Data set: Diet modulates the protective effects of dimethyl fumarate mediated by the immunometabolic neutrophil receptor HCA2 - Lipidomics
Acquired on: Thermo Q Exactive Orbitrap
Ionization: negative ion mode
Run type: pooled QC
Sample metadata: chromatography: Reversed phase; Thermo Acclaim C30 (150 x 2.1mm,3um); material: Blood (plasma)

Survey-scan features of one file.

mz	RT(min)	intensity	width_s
1095.8182	27.04	3.2e4	47
634.8892	27.06	4.9e4	33
1134.7935	27.06	3.0e4	18
891.8562	27.09	4.4e4	40
991.8110	27.09	4.3e4	19
1122.7701	27.11	6.4e4	471
1472.7351	27.18	3.2e4	91
1071.8224	27.18	2.9e4	73
993.8076	27.20	2.9e4	30
1059.7984	27.26	3.6e4	20
704.8971	27.33	3.6e4	13
855.8357	27.38	2.9e4	106
1082.8130	27.43	3.8e4	32
1296.0876	27.43	3.6e4	20
922.7955	27.43	2.9e4	36
1037.8270	27.45	4.4e4	59
1206.7730	27.45	3.5e4	16
1486.7529	27.57	3.0e4	56
1105.8139	27.63	3.2e4	52
924.7880	27.72	2.9e4	172
1218.7851	27.75	3.0e4	57
908.8605	27.75	2.9e4	58
760.8624	27.77	3.4e4	12
694.4000	27.80	6.5e4	542
787.8484	27.80	3.1e4	34
1098.8672	27.80	2.9e4	80
770.8642	28.00	3.1e4	102
1027.8319	28.04	3.1e4	136
1134.7960	28.04	3.0e4	34
1042.8095	28.20	2.9e4	41
1201.7856	28.23	3.4e4	26
976.8470	28.25	3.0e4	10
1486.7517	28.50	3.2e4	207
1250.7108	28.52	3.1e4	15
901.8519	28.54	4.7e4	11
987.7992	28.63	2.9e4	69
1165.9903	28.77	3.2e4	34
790.5222	28.81	3.2e4	169
1210.9919	28.83	2.9e4	94
640.3349	28.86	5.2e4	17
